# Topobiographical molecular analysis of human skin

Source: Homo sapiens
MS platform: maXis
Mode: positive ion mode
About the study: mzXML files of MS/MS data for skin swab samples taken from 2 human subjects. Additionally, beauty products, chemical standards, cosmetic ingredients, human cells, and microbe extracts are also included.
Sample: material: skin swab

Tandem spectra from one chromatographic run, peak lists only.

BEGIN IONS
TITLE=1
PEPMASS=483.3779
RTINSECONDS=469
147.0978 27
156.1052 30
165.1604 26
171.0971 26
172.1039 30
177.1122 37
189.1102 81
195.1230 67
213.2223 31
225.1121 26
233.1683 28
281.1930 53
383.3088 38
384.3208 68
405.2996 44
436.3729 38
463.2700 41
481.3615 100
END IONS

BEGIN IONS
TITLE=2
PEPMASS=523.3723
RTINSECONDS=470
99.0437 36
155.1775 33
192.1839 35
204.1670 35
221.1372 35
228.1335 35
239.1658 45
243.1516 35
249.1655 33
251.2726 33
273.2026 38
309.1822 36
335.2531 35
384.2370 58
489.3428 36
507.4278 68
517.8799 47
518.3761 100
END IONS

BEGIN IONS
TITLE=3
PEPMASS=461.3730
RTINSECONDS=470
115.1119 51
117.0904 15
173.1537 71
175.1330 11
185.1334 19
214.1546 38
231.1949 27
243.1765 33
269.7194 13
272.1970 29
301.2186 15
362.3334 12
383.3112 29
452.8500 63
453.3514 35
455.3274 100
455.8281 56
456.3309 12
END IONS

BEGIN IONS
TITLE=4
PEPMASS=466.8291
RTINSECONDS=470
115.1108 62
173.1539 85
175.1334 27
185.1327 44
214.1550 79
231.1929 23
243.1760 80
272.1959 37
289.2382 26
301.2160 26
429.2816 25
455.3278 84
455.8297 100
456.3317 27
456.8275 23
463.8390 75
464.3442 83
464.8419 32
END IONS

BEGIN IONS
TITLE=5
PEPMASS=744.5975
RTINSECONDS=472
115.1113 56
117.0900 31
133.0870 56
173.1530 93
174.1567 39
177.1118 33
214.1541 32
221.1355 32
231.1948 46
233.1766 38
243.1765 34
269.7202 68
289.2331 35
291.2136 32
298.7440 24
503.3127 27
727.5539 100
728.5591 73
END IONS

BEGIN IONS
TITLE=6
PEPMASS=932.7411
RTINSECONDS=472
115.1149 46
159.0577 33
173.1532 62
175.1353 33
231.1981 72
342.3379 26
353.2382 28
361.3377 27
383.3168 41
405.3273 29
463.2680 28
473.3787 28
485.2570 42
529.3275 26
887.6636 32
928.6146 84
929.6301 100
930.6346 47
END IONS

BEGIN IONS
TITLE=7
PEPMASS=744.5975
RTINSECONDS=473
115.1123 34
117.0927 23
173.1536 100
174.1565 18
175.1298 30
185.1334 31
214.1538 37
231.1964 34
233.1745 30
243.1726 31
261.7063 22
269.7173 37
289.2374 27
291.2138 23
298.7420 35
347.2816 18
405.3167 20
727.5568 54
END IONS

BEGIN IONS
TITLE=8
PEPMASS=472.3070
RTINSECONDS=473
173.1524 46
191.0197 40
207.0162 31
209.0097 33
222.1391 27
247.0484 100
249.0627 50
251.0575 38
305.0864 44
307.1014 33
340.2163 36
363.1346 56
423.1912 59
444.3373 31
455.3681 87
463.3142 41
463.8134 34
470.7946 46
END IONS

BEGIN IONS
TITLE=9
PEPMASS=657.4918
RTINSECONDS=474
117.0904 21
133.0853 11
134.0908 6
175.1329 30
177.1096 13
221.1398 13
233.1734 22
267.1778 6
291.2178 13
313.3074 21
314.3116 6
349.2614 6
357.3342 13
358.3410 10
415.2501 12
639.5030 100
640.5075 49
641.5076 17
END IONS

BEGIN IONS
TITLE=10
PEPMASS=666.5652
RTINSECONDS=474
115.0695 7
145.1222 100
146.1253 19
177.1105 11
217.1796 31
218.1856 10
289.2368 49
290.2359 14
341.3452 8
361.2954 15
433.3482 9
505.4037 9
649.5255 14
650.5245 12
651.5112 9
662.4844 9
663.4900 17
664.5018 9
END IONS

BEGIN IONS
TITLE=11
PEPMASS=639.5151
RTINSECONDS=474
117.0923 20
124.0815 14
133.0865 100
155.1789 15
173.1561 14
177.1120 36
221.1389 34
223.1490 13
225.2548 17
265.1613 18
269.2851 18
309.1890 14
313.3082 45
314.3130 16
353.2131 15
357.3370 21
415.2529 33
416.2579 21
END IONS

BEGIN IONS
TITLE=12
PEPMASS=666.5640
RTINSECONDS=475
117.0879 8
145.1216 100
146.1277 8
188.0982 6
217.1791 20
265.1632 9
289.2355 44
290.2432 9
305.8550 6
358.2708 7
392.2813 6
433.3502 21
434.3399 9
649.5178 17
650.5432 8
662.4924 18
663.4926 45
664.4956 28
END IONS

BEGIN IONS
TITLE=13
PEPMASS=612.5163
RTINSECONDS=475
133.0844 8
177.1114 12
199.1247 4
221.1402 4
226.2589 5
265.1674 4
269.2838 5
309.1879 4
313.3096 13
353.2207 4
357.3331 7
358.3357 6
371.2273 33
401.3505 7
577.4795 4
595.4772 100
596.4818 44
597.4847 13
END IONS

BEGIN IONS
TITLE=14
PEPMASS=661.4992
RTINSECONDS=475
111.1159 5
133.0836 12
134.0869 5
145.1227 10
177.1115 14
233.1747 5
243.1546 4
265.1663 5
289.2354 4
357.3405 6
406.2565 4
415.2498 4
640.5052 17
641.5098 34
642.5156 9
657.5323 48
658.5367 100
659.5361 22
END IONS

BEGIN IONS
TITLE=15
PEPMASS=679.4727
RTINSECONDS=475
127.0758 5
155.0116 5
168.1065 6
177.0985 6
221.1400 6
243.1422 5
271.8338 6
279.1595 6
319.0931 5
324.1812 6
375.2775 5
400.3275 6
412.0838 5
447.7590 5
660.4109 6
671.0551 6
676.5083 7
677.4605 100
END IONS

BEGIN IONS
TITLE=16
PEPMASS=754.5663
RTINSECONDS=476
115.0749 3
115.1114 8
117.0908 6
173.1524 12
175.1322 6
231.1944 5
233.1744 5
298.7413 3
327.7528 2
371.2436 2
737.5012 2
743.0574 5
743.5593 6
746.0359 2
751.5734 89
752.0744 100
752.4807 2
752.5762 54
END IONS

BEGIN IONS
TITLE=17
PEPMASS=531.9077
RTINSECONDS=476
115.0754 23
117.0925 26
157.1225 100
158.1231 23
159.1361 25
175.1308 23
215.1647 50
233.1789 36
235.1601 36
252.1920 24
264.1820 28
290.7256 67
322.2188 23
331.2465 33
349.2613 41
357.7701 22
407.2988 22
529.4080 22
END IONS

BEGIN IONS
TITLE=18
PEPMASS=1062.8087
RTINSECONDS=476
97.0671 43
117.0894 53
141.1124 33
157.1215 92
158.1229 40
215.1659 100
273.2041 69
337.2838 36
377.2637 31
393.1758 32
408.3029 29
409.0425 29
505.3483 49
545.3741 29
575.8040 29
861.2009 32
1045.7538 33
1048.6541 32
END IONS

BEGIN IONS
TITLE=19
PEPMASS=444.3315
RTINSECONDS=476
115.0731 13
115.1116 55
117.0906 72
135.1196 12
173.1525 62
174.1544 30
175.1320 90
203.1635 14
231.1950 16
233.1747 100
234.1765 15
291.2171 37
349.2594 28
350.2573 21
367.2702 14
407.3029 13
441.3579 14
442.3584 14
END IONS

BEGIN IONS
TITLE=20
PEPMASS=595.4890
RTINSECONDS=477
117.0910 30
133.0840 64
155.1760 13
177.1110 100
178.1137 13
221.1370 43
265.1664 19
269.2836 17
309.1870 12
313.3083 49
314.3109 18
327.2032 15
357.3337 34
358.3374 23
371.2273 57
372.2289 13
551.4520 17
592.4099 20
END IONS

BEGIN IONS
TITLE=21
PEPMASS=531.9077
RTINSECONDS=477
117.0901 14
157.1221 94
175.1327 11
206.1389 13
215.1633 43
233.1764 29
235.1584 17
250.2021 20
290.7244 23
291.2182 16
293.2037 12
320.2465 15
322.2160 13
331.2551 16
349.2589 15
389.2899 25
529.2787 20
529.4058 100
END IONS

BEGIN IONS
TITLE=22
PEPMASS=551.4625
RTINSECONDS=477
133.0859 98
135.0896 15
141.1603 17
155.1800 13
157.1211 13
177.1112 100
221.1363 21
225.2561 23
265.1630 18
269.2825 15
283.1748 26
309.1917 13
313.3094 53
314.3122 20
327.2006 68
328.1977 36
357.3358 48
471.3682 13
END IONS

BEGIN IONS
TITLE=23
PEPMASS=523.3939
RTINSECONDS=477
111.1148 7
117.0913 48
118.0932 7
133.0848 18
157.1216 61
158.1277 10
175.1337 23
176.1349 9
215.1599 24
233.1750 35
283.1744 12
291.2162 18
349.2544 13
350.2617 9
357.3392 7
443.3159 7
507.4238 100
508.4277 34
END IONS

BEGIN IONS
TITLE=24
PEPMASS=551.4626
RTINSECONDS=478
127.1520 16
133.0853 100
169.1935 9
177.1109 61
195.1236 8
221.1375 19
239.1483 12
265.1632 15
269.2851 18
283.1746 22
313.3102 49
327.2005 78
328.1989 14
357.3362 31
358.3366 12
463.3920 9
471.3654 13
507.4206 20
END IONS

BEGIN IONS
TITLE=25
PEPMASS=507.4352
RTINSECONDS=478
111.1150 7
113.1294 9
133.0851 54
134.0881 6
173.1519 10
177.1113 31
195.1207 10
221.1372 9
239.1478 12
269.2841 7
283.1754 39
284.1752 11
313.3083 13
314.3084 6
427.3384 100
428.3436 33
429.3457 9
463.3968 10
END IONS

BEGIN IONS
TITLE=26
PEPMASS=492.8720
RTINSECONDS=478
115.1117 26
117.0913 14
173.1523 53
175.1313 15
214.1552 26
231.1946 20
269.7194 17
272.1978 16
289.2341 18
301.2177 29
481.8674 70
482.3722 48
482.8766 20
484.3484 100
484.8503 60
485.3493 17
490.3810 53
490.8860 19
END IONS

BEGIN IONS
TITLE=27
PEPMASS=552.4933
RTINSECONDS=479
121.0988 15
133.0850 30
155.1106 16
177.1103 21
215.1617 17
225.2632 15
283.1713 28
309.2021 18
327.1938 27
328.2148 16
357.3326 16
427.3377 24
428.3474 18
492.3202 16
507.4277 100
508.4335 21
527.9967 27
538.0028 16
END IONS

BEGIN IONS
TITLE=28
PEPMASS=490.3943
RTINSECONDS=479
115.1100 38
117.0902 27
173.1540 100
174.1555 13
175.1313 19
176.1377 12
185.1324 36
214.1544 48
231.1952 62
232.2006 13
233.1750 30
243.1740 32
272.1970 12
289.2356 44
291.2113 15
365.2925 12
487.3859 79
488.3874 35
END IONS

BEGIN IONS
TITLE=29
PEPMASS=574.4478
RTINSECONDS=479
115.1100 45
117.0872 100
118.0919 49
133.0855 67
175.1277 45
189.1502 59
199.1276 55
212.1349 59
233.1756 57
247.1988 49
276.1515 49
292.8430 47
305.2295 47
323.9128 49
358.3531 49
493.3397 47
523.2641 57
572.4033 57
END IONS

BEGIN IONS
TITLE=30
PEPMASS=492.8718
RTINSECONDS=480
115.1111 42
117.0903 16
173.1534 59
185.1341 23
214.1542 42
231.1948 43
243.1750 38
269.7167 25
272.1960 29
301.2167 28
481.8705 100
482.3713 68
482.8737 24
484.3479 97
484.8512 49
485.3496 19
490.3849 31
490.8831 23
END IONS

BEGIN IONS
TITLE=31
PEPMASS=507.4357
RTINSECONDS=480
113.1349 6
133.0853 36
135.1018 5
177.1129 18
195.1232 6
221.1360 9
239.1471 10
283.1747 25
284.1704 9
313.3106 9
355.0752 5
375.3422 7
427.3381 100
428.3410 26
463.3983 25
464.3979 14
465.4036 6
505.3403 6
END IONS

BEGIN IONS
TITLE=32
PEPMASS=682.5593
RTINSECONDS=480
97.1024 8
111.1189 11
133.0860 23
155.1008 8
177.1112 15
221.1380 22
241.0080 10
265.1658 25
339.3258 11
340.3231 11
365.1277 11
369.7942 9
383.3560 9
415.2526 19
534.4535 10
665.5195 100
666.5230 51
667.5248 12
END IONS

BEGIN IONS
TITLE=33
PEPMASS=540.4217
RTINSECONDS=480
115.0749 14
117.0911 21
157.1221 100
175.1308 20
177.1181 18
206.1399 51
215.1649 33
216.1674 11
233.1745 58
235.1600 18
251.1802 13
273.2024 25
290.7216 12
291.2167 15
331.2511 20
349.2546 10
389.2896 17
482.3626 11
END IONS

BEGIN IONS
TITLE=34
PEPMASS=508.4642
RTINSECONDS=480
117.0903 9
133.0856 20
169.1962 5
177.1113 16
206.8060 5
221.1342 5
239.1501 8
283.1752 17
313.3123 10
357.3310 5
419.3823 5
427.3381 83
428.3436 28
429.3420 7
463.3981 45
464.4036 18
485.7986 5
508.4571 100
END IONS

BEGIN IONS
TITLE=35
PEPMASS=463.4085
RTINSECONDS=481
113.1307 8
133.0857 72
141.1638 9
151.0945 13
169.1954 8
173.1522 15
177.1122 71
183.2106 10
195.1227 36
225.2569 16
239.1488 100
240.1507 12
269.2858 8
313.3106 28
357.3316 10
419.3728 57
420.3760 13
421.3795 8
END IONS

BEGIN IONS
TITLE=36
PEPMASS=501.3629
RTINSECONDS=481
115.1105 11
117.0926 12
134.9649 10
166.1072 9
173.1500 12
195.1235 10
196.1205 11
223.1300 11
231.1951 12
233.1138 11
247.0456 20
251.1845 10
299.2882 10
405.3578 100
406.3593 17
407.3665 12
423.3846 13
501.3561 50
END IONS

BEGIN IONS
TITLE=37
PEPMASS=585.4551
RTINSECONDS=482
117.0895 39
131.1060 100
166.0944 34
193.1941 33
233.1715 46
235.1612 31
309.2723 35
315.2894 43
456.8120 34
563.3823 35
570.9010 41
576.9302 43
577.4305 74
577.9283 31
579.4177 50
582.4642 83
583.4604 43
583.4998 85
END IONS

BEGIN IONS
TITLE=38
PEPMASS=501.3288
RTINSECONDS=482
173.1549 37
191.0204 26
247.0479 26
251.0579 39
280.1803 28
291.0845 29
305.0900 31
307.1064 31
309.0965 27
309.7061 31
365.1360 29
367.1439 26
405.3572 46
422.3799 33
492.3359 100
492.8366 34
493.3357 46
495.8793 34
END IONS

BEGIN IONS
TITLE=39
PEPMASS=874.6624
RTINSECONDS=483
173.1545 83
231.1858 41
236.2020 63
257.1114 46
269.1170 51
285.8430 68
290.2463 63
301.1622 46
311.2921 100
375.3819 51
397.3248 39
398.3257 46
400.4036 46
616.8870 49
775.5701 56
833.5894 88
833.6902 54
870.4095 46
END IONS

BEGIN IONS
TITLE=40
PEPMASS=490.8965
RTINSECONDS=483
115.1113 24
117.0909 9
173.1535 49
214.1543 22
231.1946 25
233.1742 9
243.1752 25
269.7190 17
272.1965 17
298.7391 10
301.2170 11
347.2794 7
481.8712 100
482.3725 60
482.8740 21
484.3493 100
484.8505 45
485.3520 14
END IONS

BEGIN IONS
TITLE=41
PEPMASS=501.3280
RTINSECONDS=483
115.1087 31
117.0922 21
173.1545 29
191.0177 27
193.0180 30
209.0324 33
247.0454 35
249.0638 27
280.1837 21
307.1011 26
309.2056 22
365.1451 35
368.1421 27
423.1885 31
492.3330 100
492.8374 38
493.3447 21
499.8153 35
END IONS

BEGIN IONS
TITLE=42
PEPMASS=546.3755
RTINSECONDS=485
133.0854 7
168.8937 8
177.1108 7
190.9978 6
239.1492 23
247.0422 7
383.3469 7
449.3837 100
450.3854 44
466.4082 59
467.4101 16
512.2994 7
512.8126 7
522.8289 6
524.8356 6
533.4406 22
543.4177 6
544.4469 7
END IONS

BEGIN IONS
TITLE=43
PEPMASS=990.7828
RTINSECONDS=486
133.1050 26
173.1569 33
181.1647 24
193.0945 21
232.2075 21
234.1712 21
256.1335 28
289.2296 24
342.3561 26
386.3658 24
505.3528 22
776.1178 28
814.6412 22
945.7019 35
986.6645 100
987.2457 26
987.6782 44
988.6600 25
END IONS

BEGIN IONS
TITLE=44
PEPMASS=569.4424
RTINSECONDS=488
117.0918 12
157.1235 43
175.1326 12
215.1633 23
273.2045 27
290.7257 13
293.2064 19
429.2857 15
493.4046 23
495.8469 13
560.9200 100
561.4189 64
561.9196 46
562.4180 16
563.3891 23
563.8963 22
564.3988 16
567.2754 12
END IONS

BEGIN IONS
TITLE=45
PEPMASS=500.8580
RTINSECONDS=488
115.1092 70
117.0921 73
173.1540 44
193.1221 31
204.1130 31
209.0306 36
231.1945 66
251.1618 44
280.1904 37
307.1018 46
339.2474 31
366.1493 44
482.2396 52
492.3337 100
492.8370 100
493.3332 49
495.8868 49
497.8412 45
END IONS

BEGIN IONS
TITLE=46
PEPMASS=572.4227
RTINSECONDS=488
117.0908 7
157.1212 29
175.1315 8
206.1401 11
215.1663 12
235.1567 9
293.2065 8
493.4090 11
494.4109 9
560.9180 55
561.4183 40
561.9233 20
562.4229 12
563.3965 28
563.8976 18
569.4309 73
569.9343 100
570.4322 48
END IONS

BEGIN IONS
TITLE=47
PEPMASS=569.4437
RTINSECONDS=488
115.0755 6
157.1226 50
215.1636 18
216.1662 6
233.1764 13
235.1581 6
251.1814 8
262.2045 6
273.2028 9
290.7252 12
291.2206 6
319.7425 10
331.2469 6
560.9167 100
561.4193 58
561.9219 29
563.3979 34
563.8986 12
END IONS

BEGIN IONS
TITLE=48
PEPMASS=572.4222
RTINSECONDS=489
115.0746 19
117.0907 14
157.1227 44
215.1623 12
233.1780 11
235.1600 15
264.1800 13
290.7261 12
493.4049 14
560.9160 69
561.4193 46
561.9224 40
562.4166 12
563.3931 36
563.8972 42
569.4295 94
569.9328 100
570.4323 50
END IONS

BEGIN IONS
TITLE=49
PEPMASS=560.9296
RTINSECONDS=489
115.0740 15
117.0912 18
157.1218 100
175.1314 28
206.1394 14
215.1642 23
233.1760 30
235.1606 19
250.2032 15
262.2061 15
264.1825 19
290.7258 19
293.2030 14
319.7457 25
331.2449 15
348.7645 22
371.2398 21
389.2822 15
END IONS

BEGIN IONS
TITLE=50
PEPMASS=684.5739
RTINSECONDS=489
117.0927 42
133.0866 48
221.1364 34
265.1750 41
311.2905 30
378.8050 39
471.3146 38
547.3464 29
559.4218 29
560.4236 29
603.4431 53
672.9793 43
673.4725 34
673.9903 29
681.4886 78
682.0026 36
682.5000 100
683.0017 33
END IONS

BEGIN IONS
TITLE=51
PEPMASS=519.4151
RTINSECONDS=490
115.1128 15
117.0906 9
173.1535 29
185.1325 7
214.1540 9
231.1938 9
233.1725 10
243.1774 7
269.7198 13
270.2189 6
298.7399 12
327.7614 11
510.8911 100
511.3905 54
511.8960 15
513.3689 19
513.8683 12
516.3926 6
END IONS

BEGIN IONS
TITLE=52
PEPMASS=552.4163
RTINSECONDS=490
99.0792 13
115.0731 17
117.0897 52
118.0940 15
133.0844 12
157.1228 100
175.1340 43
195.1469 23
215.1644 55
233.1736 75
234.1760 16
291.2184 54
349.2601 23
465.3422 16
521.3807 19
540.0024 14
541.4140 13
550.4684 68
END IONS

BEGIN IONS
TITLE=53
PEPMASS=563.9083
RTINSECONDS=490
115.0754 15
117.0920 20
157.1215 100
175.1333 16
206.1385 29
215.1631 26
233.1768 23
235.1597 32
264.1794 23
273.2061 16
290.7266 16
291.2237 18
293.1985 19
319.7407 25
320.2452 14
560.9172 74
561.4202 93
561.9195 20
END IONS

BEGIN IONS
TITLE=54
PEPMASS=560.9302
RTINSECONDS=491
115.0738 16
117.0898 14
157.1220 100
158.1258 14
175.1315 30
206.1378 18
215.1642 43
233.1755 38
235.1591 27
264.1818 16
273.2049 19
290.7251 31
291.2196 18
293.2007 13
319.7447 20
349.2614 17
389.2865 13
559.4170 12
END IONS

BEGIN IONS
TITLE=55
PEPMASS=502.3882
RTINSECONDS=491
115.1108 58
116.1153 18
117.0905 49
173.1539 100
174.1466 23
175.1338 65
176.1329 15
204.1509 16
231.1602 21
231.1969 30
232.1877 15
233.1751 74
291.2155 35
349.2522 26
407.2964 17
499.3929 26
500.3975 29
500.8451 16
END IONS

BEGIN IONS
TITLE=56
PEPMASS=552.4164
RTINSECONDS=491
115.0746 16
117.0895 34
157.1219 100
175.1318 51
176.1394 11
215.1631 37
233.1742 53
273.2083 14
289.1977 24
291.2130 43
292.2103 12
349.2580 14
407.2995 27
408.3022 12
523.3790 14
549.3973 10
550.4603 13
550.6183 12
END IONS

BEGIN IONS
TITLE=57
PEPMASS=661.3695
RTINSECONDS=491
89.0586 21
133.0849 26
142.9399 30
177.1115 18
239.0806 26
276.1512 30
287.1444 33
325.2629 18
541.4072 100
542.4080 45
557.4047 30
581.3992 27
650.9638 56
651.4626 78
651.9650 41
653.4465 24
653.9434 20
659.4797 100
END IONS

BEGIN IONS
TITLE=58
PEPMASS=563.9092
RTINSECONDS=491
115.0736 15
157.1212 100
175.1296 14
206.1392 30
215.1636 45
233.1751 33
235.1596 39
262.2016 30
264.1799 20
290.7245 16
291.2230 21
293.2036 23
320.2497 14
322.2195 20
447.3340 14
560.9191 45
561.4197 68
561.9185 41
END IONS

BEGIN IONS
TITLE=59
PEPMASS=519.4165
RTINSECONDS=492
115.1115 17
117.0904 9
173.1531 32
214.1540 8
231.1953 13
233.1726 8
243.1755 7
269.7183 19
270.2210 7
272.1979 6
289.2369 6
298.7388 10
327.7609 8
510.8918 100
511.3934 57
511.8951 16
513.3698 26
513.8719 16
END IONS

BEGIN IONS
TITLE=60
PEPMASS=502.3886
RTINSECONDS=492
115.1108 58
117.0905 75
118.0943 15
159.1376 16
173.1530 100
174.1534 20
175.1311 91
176.1362 15
231.1939 25
233.1728 98
261.2013 20
291.2155 58
349.2566 35
350.2614 14
407.3029 24
465.3415 15
499.3936 41
500.3984 29
END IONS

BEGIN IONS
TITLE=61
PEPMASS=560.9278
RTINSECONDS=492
115.0736 18
117.0900 21
157.1220 100
158.1248 16
215.1629 43
233.1747 35
262.2020 29
264.1779 21
273.2041 16
274.2076 15
290.7228 29
291.2181 26
293.2003 19
319.7448 31
322.2236 16
331.2497 16
389.2879 19
559.4163 81
END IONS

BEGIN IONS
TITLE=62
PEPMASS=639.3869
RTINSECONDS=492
117.0899 5
133.0844 10
177.1112 6
221.1369 8
235.1502 5
236.1558 5
257.2499 5
341.3424 7
385.3705 6
505.2896 5
559.4167 100
560.4193 46
561.4210 12
623.5081 9
628.9490 17
629.4570 21
631.4373 7
637.4658 23
END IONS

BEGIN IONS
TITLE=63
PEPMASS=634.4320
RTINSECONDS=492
115.1057 8
117.0895 10
131.0713 12
133.0846 16
175.1312 10
177.1108 9
502.8120 8
537.4357 22
538.4331 13
554.4622 100
554.5560 9
555.4652 51
556.4678 16
559.4223 47
628.9543 49
629.4540 13
630.4450 11
631.4420 11
END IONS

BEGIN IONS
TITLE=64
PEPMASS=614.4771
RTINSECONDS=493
111.0720 28
124.0815 25
131.1074 35
133.0861 53
189.1487 36
306.7355 23
327.2148 32
537.4368 37
540.0895 25
599.4277 23
605.9499 100
606.4608 38
606.9492 54
607.9518 29
608.4334 25
611.4505 31
611.7597 26
612.4544 56
END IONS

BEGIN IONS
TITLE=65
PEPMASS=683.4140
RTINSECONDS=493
231.2113 6
262.1985 5
270.7108 5
415.2157 9
432.3122 6
435.3741 5
501.8059 5
530.8515 6
583.4769 5
598.4910 6
600.4893 6
603.4435 100
604.4481 32
605.4509 12
605.5815 5
648.7072 5
675.9727 6
681.4606 5
END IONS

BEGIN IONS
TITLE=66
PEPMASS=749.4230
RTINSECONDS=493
115.1111 59
117.0890 37
173.1529 100
214.1556 33
231.1940 72
233.1747 45
243.1757 48
269.7181 86
270.2213 49
289.2384 30
298.7368 48
299.2416 32
328.2614 27
629.4645 60
630.4633 29
648.4768 33
743.0598 33
743.5579 30
END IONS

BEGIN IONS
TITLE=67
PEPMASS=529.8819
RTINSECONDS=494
115.1126 21
173.1541 52
211.0274 20
231.1962 31
247.0502 21
251.1647 22
280.1884 28
305.0891 21
307.1005 20
309.2039 43
405.3188 22
521.3538 88
521.8593 100
522.3540 37
522.8506 18
524.9132 21
526.3672 31
527.3925 75
END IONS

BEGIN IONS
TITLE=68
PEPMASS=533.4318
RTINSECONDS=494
115.1101 22
173.1531 27
174.1560 26
191.0194 21
231.1951 31
247.0458 25
249.0547 25
307.0924 22
521.3647 19
521.8601 33
522.3600 41
524.9036 31
525.9145 19
529.8638 23
530.3381 100
530.8462 63
531.3415 100
531.8434 59
END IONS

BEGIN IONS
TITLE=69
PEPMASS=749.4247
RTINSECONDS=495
115.1136 28
117.0911 34
173.1519 100
174.1562 20
214.1543 35
231.1952 43
233.1778 47
241.2020 29
243.1747 31
269.7203 45
272.1941 33
289.2401 27
298.7419 41
348.2860 19
385.8035 20
405.3173 25
629.4594 32
743.0605 43
END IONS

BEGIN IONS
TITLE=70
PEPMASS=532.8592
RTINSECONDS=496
173.1530 22
191.0218 10
247.0481 21
249.0630 15
251.0583 12
251.1610 14
307.1011 9
309.1000 9
309.2039 11
347.1394 12
521.3524 21
521.8614 16
522.3579 15
525.4155 10
529.8688 27
530.3389 100
530.8401 79
531.3365 83
END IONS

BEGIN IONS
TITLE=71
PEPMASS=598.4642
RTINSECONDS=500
115.0742 14
117.0908 23
157.1215 55
158.1265 15
175.1304 17
215.1635 14
233.1717 25
262.2027 12
291.2206 12
328.7577 11
523.8522 12
579.4785 14
589.9390 100
590.4388 33
590.9431 23
591.4424 12
592.4161 40
596.5049 19
END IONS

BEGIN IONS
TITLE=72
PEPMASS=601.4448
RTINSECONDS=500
118.0925 8
157.1227 23
175.1319 9
215.1627 11
233.1736 21
319.7456 8
331.2405 8
353.2268 10
371.2429 11
589.9382 53
590.4436 24
590.9445 19
591.4369 9
592.4144 20
593.4241 18
598.4521 94
598.9560 100
599.4510 44
END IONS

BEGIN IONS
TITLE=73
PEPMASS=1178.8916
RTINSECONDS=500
101.0981 32
115.0727 54
157.1212 74
205.1282 26
273.2123 25
349.2807 30
377.2057 25
530.3612 29
589.9538 25
599.4374 75
600.4355 93
601.4133 26
723.5084 26
894.1214 41
1020.7748 39
1021.7874 41
1025.7446 100
1098.7042 29
END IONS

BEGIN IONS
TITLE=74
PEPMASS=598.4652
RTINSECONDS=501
99.0815 15
115.0735 15
117.0903 28
157.1224 62
175.1328 12
215.1651 25
233.1768 16
235.1613 12
273.2065 14
290.7223 22
589.9407 96
590.4398 100
590.9430 20
591.4404 11
592.4153 32
592.9188 24
596.4177 13
596.5094 19
END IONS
